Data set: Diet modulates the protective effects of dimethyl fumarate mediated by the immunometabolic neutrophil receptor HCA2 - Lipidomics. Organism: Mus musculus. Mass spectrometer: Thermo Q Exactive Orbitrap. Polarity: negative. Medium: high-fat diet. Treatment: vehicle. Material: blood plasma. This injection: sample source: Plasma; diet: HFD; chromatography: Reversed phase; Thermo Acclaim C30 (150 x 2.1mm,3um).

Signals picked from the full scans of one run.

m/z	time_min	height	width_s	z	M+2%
1185.734	16.55	3.9e4	13	1	-
826.680	16.58	4.7e5	11	1	-
872.680	16.58	4.2e5	32	1	-
656.888	16.58	3.1e5	43	-	-
900.671	16.58	1.9e5	18	1	20
894.585	16.58	1.8e5	13	1	-
962.573	16.58	1.4e5	10	1	-
738.891	16.58	1.3e5	39	1	-
1030.561	16.58	1.2e5	13	1	-
940.672	16.58	1.2e5	11	-	-
848.700	16.58	1.1e5	16	-	-
860.851	16.58	1.0e5	33	-	-
806.879	16.58	9.5e4	33	-	-
928.839	16.58	8.0e4	33	-	-
1166.536	16.58	7.1e4	10	-	-
782.835	16.58	6.5e4	33	-	-
1234.524	16.58	5.7e4	10	1	-
1302.511	16.58	5.2e4	10	1	-
589.903	16.58	4.8e4	63	-	-
968.660	16.58	4.1e4	10	-	-
964.664	16.61	9.4e4	19	1	-
915.688	16.61	7.7e4	15	-	-
1032.654	16.61	5.9e4	8	-	-
942.854	16.61	5.7e4	30	-	-
673.878	16.61	4.8e4	34	-	-
953.699	16.61	4.2e4	16	1	-
688.603	16.65	5.7e5	12	1	34
896.677	16.65	5.6e5	19	1	-
715.622	16.65	3.1e5	10	1	-
782.608	16.69	3.4e5	13	1	-
876.611	16.69	3.4e5	13	1	-
780.588	16.69	1.8e5	16	-	-
742.658	16.69	1.8e5	13	1	-
782.505	16.69	1.6e5	13	1	83
944.597	16.69	1.6e5	11	-	-
1461.548	16.69	1.3e5	28	1	-
1012.587	16.69	1.3e5	8	-	-
766.621	16.69	8.5e4	8	-	-
914.686	16.69	8.3e4	16	-	-
1080.574	16.69	5.9e4	8	-	-
710.631	16.75	8.0e5	11	1	-
873.709	16.75	7.6e5	11	1	-
941.696	16.75	6.0e5	16	1	17
2014.315	16.75	5.9e5	16	1	75
914.782	16.75	5.0e5	11	1	-
1145.658	16.75	4.5e5	17	1	20
1009.683	16.75	4.0e5	16	1	21
2150.286	16.75	3.5e5	16	1	68
2694.017	16.75	3.1e5	11	1	-
2626.032	16.75	2.7e5	11	-	-
1080.642	16.75	2.4e5	17	1	-
859.622	16.75	2.4e5	16	-	-
944.669	16.75	2.4e5	17	1	-
680.619	16.75	2.2e5	14	-	-
734.592	16.75	2.1e5	13	-	-
2763.005	16.75	2.0e5	11	-	-
1148.627	16.75	2.0e5	19	1	-
1418.611	16.75	1.8e5	19	-	-
862.657	16.75	1.7e5	25	1	-
293.176	16.75	1.6e5	24	-	-
765.522	16.75	1.5e5	11	-	-
2097.320	16.75	1.4e5	16	1	102
1486.598	16.75	1.4e5	19	-	-
1801.333	16.75	1.4e5	11	1	-
989.648	16.75	1.3e5	16	-	-
748.542	16.75	1.3e5	14	-	-
2004.282	16.75	1.3e5	13	1	-
1868.315	16.75	1.3e5	14	1	99
1125.624	16.75	1.2e5	16	-	-
1175.668	16.75	1.2e5	17	-	-
859.580	16.75	1.2e5	13	-	-
946.805	16.75	1.2e5	11	-	-
2028.323	16.75	1.2e5	13	-	-
1261.595	16.75	1.1e5	16	-	-
1108.681	16.75	1.0e5	13	-	-
1243.652	16.75	1.0e5	17	-	-
2233.292	16.75	1.0e5	14	-	-
1554.583	16.75	9.4e4	28	-	-
1107.681	16.75	8.8e4	17	-	-
1689.559	16.75	7.9e4	29	-	-
1475.564	16.75	7.6e4	21	-	-
1530.540	16.75	7.5e4	23	-	-
1311.829	16.75	6.3e4	14	-	-
1465.560	16.75	5.5e4	25	-	-
868.651	16.75	5.4e4	23	-	-
1335.602	16.79	8.2e5	21	1	28
1946.328	16.79	7.2e5	11	1	68
917.650	16.79	4.6e5	17	1	49
1053.626	16.79	4.3e5	17	1	47
2082.302	16.79	4.1e5	13	1	84
985.639	16.79	4.1e5	17	1	52
1077.670	16.79	4.1e5	17	1	-
850.666	16.79	3.7e5	19	1	26
1121.612	16.79	3.6e5	17	1	43
876.680	16.79	3.5e5	17	1	-
1213.646	16.79	3.4e5	19	1	-
1281.631	16.79	2.9e5	21	1	-
1349.619	16.79	2.6e5	21	1	-
2218.276	16.79	2.5e5	13	1	82
903.720	16.79	2.4e5	17	1	-
1012.656	16.79	2.4e5	17	1	-
1216.617	16.79	2.2e5	17	1	-
1325.575	16.79	2.1e5	19	1	56
1284.599	16.79	1.6e5	19	1	-
2164.297	16.79	1.6e5	13	1	67
2830.989	16.79	1.4e5	13	-	-
800.616	16.79	1.3e5	11	-	-
2031.312	16.79	1.3e5	14	-	-
1960.334	16.79	1.3e5	17	1	95
1057.634	16.79	1.2e5	17	-	-
2286.262	16.79	1.2e5	14	1	109
1039.693	16.79	1.1e5	14	1	-
2355.249	16.79	1.1e5	14	-	-
867.659	16.79	1.1e5	13	-	-
1937.295	16.79	1.1e5	13	1	-
1892.352	16.79	1.1e5	10	1	65
1608.558	16.79	1.1e5	28	-	-
2074.273	16.79	1.1e5	14	1	-
2140.257	16.79	9.5e4	13	1	-
1488.567	16.79	9.3e4	21	-	-
2301.270	16.79	8.8e4	14	1	-
1311.640	16.79	8.3e4	14	-	-
1271.602	16.79	8.2e4	17	-	-
971.707	16.79	8.0e4	16	-	-
1011.640	16.79	7.7e4	11	-	-
1407.578	16.79	7.7e4	17	-	-
2210.246	16.79	7.7e4	14	-	-
1079.628	16.79	7.3e4	14	-	-
948.709	16.79	6.6e4	25	-	-
1175.857	16.79	6.5e4	14	-	-
973.670	16.79	5.8e4	13	-	-
1403.589	16.82	6.8e5	19	1	25
1189.600	16.82	3.2e5	19	1	45
708.652	16.82	2.7e5	14	1	-
1539.566	16.82	2.7e5	28	1	32
1257.586	16.82	2.6e5	19	1	33
1189.765	16.82	2.2e5	17	1	29
754.655	16.82	1.4e5	16	-	-
1420.577	16.82	1.1e5	19	-	-
1193.611	16.82	1.0e5	17	-	-
1621.568	16.82	8.4e4	25	1	-
724.647	16.82	8.0e4	17	-	-
1141.597	16.82	6.7e4	16	-	-
1471.578	16.87	4.0e5	28	1	32
682.636	16.87	3.9e5	19	1	-
888.670	16.87	3.0e5	20	1	27
1417.607	16.87	2.2e5	21	-	-
728.642	16.87	2.1e5	19	-	-
1485.594	16.87	1.9e5	23	-	-
996.743	16.87	1.9e5	11	-	-
778.577	16.87	1.9e5	11	1	-
1553.583	16.87	1.5e5	25	-	-
1352.591	16.87	1.2e5	21	1	-
1008.741	16.87	9.1e4	23	1	-
1397.567	16.87	5.5e4	23	-	-
1757.541	16.87	5.4e4	23	-	-
1104.867	16.91	4.6e5	8	1	26
870.704	16.91	3.6e5	8	1	-
1671.382	16.91	2.1e5	8	1	-
1740.368	16.91	2.1e5	8	1	-
1807.353	16.91	2.1e5	15	1	65
1607.555	16.91	2.0e5	28	-	-
1875.339	16.91	2.0e5	6	1	71
1943.324	16.91	1.6e5	8	1	-
1128.639	16.91	1.5e5	8	-	-
1393.563	16.91	1.5e5	24	1	51
2011.311	16.91	1.4e5	13	1	-
938.631	16.91	1.3e5	8	1	62
2080.296	16.91	1.3e5	6	1	-
972.590	16.91	1.2e5	8	1	102
771.640	16.91	1.1e5	11	-	-
933.715	16.91	1.0e5	8	-	-
914.647	16.91	1.0e5	12	1	58
1675.545	16.91	9.1e4	29	1	-
1529.535	16.91	8.1e4	29	-	-
2147.287	16.91	7.9e4	19	1	-
888.716	16.91	5.9e4	13	-	-
1609.556	16.91	5.6e4	24	-	-
1556.557	16.91	5.1e4	12	-	-
956.659	16.91	4.5e4	12	-	-
992.665	16.93	8.0e5	9	1	19
784.624	16.93	6.6e5	15	1	13
1060.651	16.93	2.8e5	9	1	-
970.668	16.93	1.7e5	8	1	-
852.613	16.93	1.0e5	12	1	-
1196.629	16.93	8.4e4	9	1	-
988.588	16.93	6.7e4	10	-	-
1034.756	16.93	5.0e4	9	-	-
1690.557	16.93	4.5e4	13	-	-
984.744	16.97	1.1e5	20	1	-
1172.785	16.97	7.0e4	11	-	-
709.612	17.00	4.4e5	10	1	-
682.593	17.00	4.4e5	10	-	-
648.632	17.00	3.4e5	10	1	11
1006.677	17.00	1.5e5	16	1	-
730.578	17.00	8.8e4	8	1	-
806.604	17.00	7.2e4	11	-	-
1597.524	17.00	6.9e4	12	-	-
808.522	17.00	5.1e4	8	-	-
760.609	17.00	4.6e4	8	-	-
940.799	17.00	4.3e4	8	-	-
1011.764	17.00	4.0e4	10	-	-
938.690	17.03	5.6e5	16	1	21
684.610	17.03	8.0e4	9	-	-
1074.667	17.03	6.9e4	16	1	-
1142.655	17.03	5.4e4	18	1	-
1210.643	17.03	5.2e4	7	1	-
976.738	17.07	7.3e4	9	1	-
733.617	17.07	6.8e4	7	-	-
886.710	17.07	5.7e4	24	-	-
780.595	17.10	2.6e5	10	1	-
998.763	17.10	1.7e5	10	1	-
1066.750	17.10	7.9e4	10	1	-
754.580	17.10	5.8e4	10	-	-
972.749	17.10	4.4e4	9	-	-
892.649	17.10	4.3e4	10	-	-
911.644	17.12	7.5e4	10	1	34
1147.783	17.12	7.5e4	23	1	-
1002.756	17.12	6.0e4	15	1	-
692.659	17.12	5.0e4	12	1	-
1202.725	17.12	4.1e4	7	1	-
767.541	17.15	4.2e4	7	-	-
658.595	17.18	5.6e5	11	1	33
685.614	17.18	5.2e5	11	1	9
810.643	17.18	1.2e5	13	1	-
706.640	17.18	1.1e5	9	1	-
782.602	17.18	1.0e5	12	1	-
784.523	17.18	5.8e4	9	1	98
736.612	17.18	5.5e4	11	-	-
750.530	17.18	4.7e4	9	1	-
696.611	17.18	4.1e4	11	-	-
844.647	17.20	5.6e4	16	1	-
660.633	17.20	5.3e4	11	-	-
836.657	17.20	4.2e4	13	1	-
834.642	17.24	5.0e4	14	1	-
1050.665	17.27	1.1e5	16	1	27
1186.640	17.27	9.1e4	15	1	-
952.743	17.27	7.9e4	11	1	-
863.716	17.27	7.3e4	15	-	-
1254.625	17.27	7.0e4	16	1	-
854.666	17.27	4.4e4	16	1	-
998.689	17.27	4.1e4	16	-	-
555.480	17.31	2.2e5	10	1	-
982.677	17.31	2.2e5	15	1	18
756.593	17.31	1.4e5	10	1	-
1118.653	17.31	8.3e4	20	1	25
974.762	17.31	7.3e4	10	-	-
1322.612	17.31	6.1e4	12	1	-
857.680	17.31	5.9e4	33	-	-
1390.600	17.31	4.2e4	18	1	-
777.643	17.31	4.2e4	8	-	-
677.553	17.34	3.9e5	10	1	15
984.746	17.34	3.5e5	12	1	-
780.635	17.34	2.4e5	10	1	-
756.674	17.34	2.1e5	10	1	-
826.626	17.34	1.5e5	10	1	-
830.546	17.34	1.3e5	10	1	41
858.710	17.34	1.2e5	10	-	-
960.829	17.34	1.1e5	10	1	37
828.546	17.34	1.1e5	10	1	-
726.663	17.34	1.1e5	10	1	-
794.555	17.34	6.8e4	10	-	-
1052.731	17.34	6.1e4	12	1	-
789.674	17.34	5.8e4	10	1	-
748.568	17.34	5.0e4	10	1	-
1188.706	17.34	4.6e4	8	-	-
796.582	17.34	4.1e4	10	-	-
848.623	17.34	3.9e4	10	-	-
794.597	17.36	1.5e5	11	1	-
724.649	17.36	1.4e5	11	1	-
796.522	17.36	1.2e5	11	1	99
978.758	17.36	7.6e4	15	1	28
928.799	17.36	6.7e4	11	1	-
894.661	17.36	5.7e4	11	1	-
822.641	17.36	5.5e4	11	-	-
762.560	17.36	5.4e4	11	-	-
722.669	17.36	5.1e4	15	1	-
746.571	17.36	4.3e4	11	-	-
1010.762	17.40	2.3e5	15	1	-
748.610	17.40	9.3e4	9	-	-
762.529	17.40	8.8e4	13	1	-
779.539	17.40	8.4e4	11	1	-
769.510	17.40	6.5e4	9	1	-
764.559	17.40	5.4e4	11	1	-
800.517	17.40	4.3e4	9	-	-
1078.747	17.40	4.2e4	14	1	-
714.544	17.40	3.9e4	11	-	-
664.628	17.43	7.5e4	12	1	-
738.665	17.43	7.3e4	18	1	-
710.635	17.43	5.1e4	20	-	-
676.398	17.43	3.8e4	33	-	-
873.712	17.45	7.5e5	17	1	16
902.734	17.45	4.8e4	10	-	-
943.707	17.45	4.6e4	19	-	-
742.661	17.45	4.0e4	15	-	-
814.693	17.45	3.9e4	15	-	-
696.655	17.49	8.5e4	15	1	-
1028.776	17.49	4.8e4	23	1	-
836.658	17.52	6.4e4	17	1	-
1037.782	17.52	4.4e4	41	-	-
870.710	17.54	2.7e5	13	1	16
824.704	17.54	9.7e4	10	1	14
1191.789	17.59	9.7e4	21	1	34
784.627	17.59	7.8e4	17	1	-
1096.723	17.59	6.4e4	11	1	-
1164.711	17.59	4.8e4	11	1	-
960.750	17.62	5.8e5	11	1	21
678.646	17.62	1.4e5	9	1	-
1028.736	17.62	1.1e5	11	1	25
1123.789	17.62	9.9e4	21	1	30
812.660	17.62	8.6e4	11	1	-
1009.755	17.62	4.7e4	13	-	-
1232.698	17.62	4.0e4	11	1	29
706.641	17.62	3.9e4	11	1	-
986.765	17.67	3.7e5	14	1	-
1054.749	17.67	7.3e4	12	1	-
1060.777	17.67	4.5e4	17	1	-
1004.777	17.67	4.5e4	14	1	34
834.645	17.69	1.6e5	11	1	-
745.620	17.69	9.3e4	10	1	-
626.364	17.69	7.2e4	9	1	-
1048.767	17.69	5.4e4	14	1	-
1059.768	17.72	4.1e4	14	-	-
982.800	17.76	8.3e4	10	1	-
1149.804	17.76	6.0e4	26	1	42
669.620	17.76	5.6e4	11	1	-
720.657	17.76	5.3e4	11	1	-
682.640	17.80	5.8e5	10	1	11
636.634	17.80	3.1e5	10	1	12
672.612	17.80	2.0e5	10	1	33
786.644	17.80	2.0e5	17	1	16
699.631	17.80	1.7e5	10	1	-
652.630	17.80	1.5e5	11	1	10
854.633	17.80	5.0e4	16	1	-
642.601	17.80	4.5e4	10	-	-
1009.805	17.80	4.3e4	19	1	-
936.749	17.82	8.0e4	14	1	-
963.766	17.85	5.9e4	16	1	-
782.692	17.85	5.6e4	9	1	-
1035.768	17.85	4.5e4	19	-	-
736.686	17.88	9.1e4	12	1	-
743.656	17.88	4.1e4	16	1	-
680.659	17.90	2.4e5	14	1	13
726.665	17.90	2.1e5	14	1	13
716.636	17.90	7.9e4	12	1	37
810.643	17.90	5.2e4	6	-	-
836.657	17.93	2.7e5	11	1	24
1036.777	17.93	7.0e4	38	-	-
1054.742	17.93	6.5e4	9	1	-
904.645	17.93	6.4e4	11	1	-
1024.770	17.93	4.5e4	18	1	-
848.679	17.93	4.3e4	20	1	-
808.615	17.96	5.5e5	10	1	18
762.624	17.96	4.2e5	10	1	13
738.663	17.96	4.2e5	10	1	15
1344.274	17.96	3.8e5	8	1	41
810.536	17.96	3.6e5	10	1	100
1334.245	17.96	3.6e5	8	1	69
708.652	17.96	3.3e5	10	1	-
776.544	17.96	2.4e5	12	1	-
942.814	17.96	2.3e5	10	1	32
793.554	17.96	2.1e5	10	1	-
710.668	17.96	1.8e5	13	1	-
776.575	17.96	1.7e5	10	1	56
728.558	17.96	1.4e5	12	1	78
874.693	17.96	1.3e5	24	1	15
771.665	17.96	1.1e5	12	1	37
392.390	17.96	9.0e4	10	-	-
1351.177	17.96	8.7e4	6	1	-
1146.817	17.96	5.0e4	15	-	-
707.614	17.96	4.7e4	8	-	-
1122.734	17.96	4.5e4	7	1	-
755.883	17.96	4.1e4	126	-	-
924.710	18.00	1.9e5	16	1	18
1004.771	18.00	1.5e5	12	1	-
783.526	18.00	1.2e5	12	1	36
678.643	18.00	6.1e4	12	-	-
992.697	18.00	4.4e4	13	1	-
1086.787	18.00	3.8e4	13	1	-
756.674	18.03	6.5e4	13	1	-
1072.758	18.03	4.2e4	10	1	-
746.646	18.03	3.9e4	12	-	-
890.691	18.06	1.3e5	23	1	14
884.723	18.06	1.0e5	9	1	-
758.610	18.06	4.1e4	9	-	-
838.718	18.06	3.8e4	8	-	-
812.658	18.10	1.1e5	11	1	-
1030.787	18.10	5.4e4	13	1	-
887.727	18.12	1.1e5	18	1	-
916.707	18.18	1.5e5	23	1	17
980.776	18.18	1.3e5	12	1	23
1012.780	18.26	4.1e5	11	1	-
900.712	18.26	8.3e4	23	1	-
1080.766	18.26	8.0e4	11	1	-
1148.754	18.26	4.7e4	11	1	62
939.676	18.29	6.9e4	9	1	44
1006.787	18.29	5.4e4	27	1	-
726.648	18.29	5.4e4	9	-	-
810.633	18.32	6.3e4	9	1	-
686.626	18.34	5.4e5	11	1	35
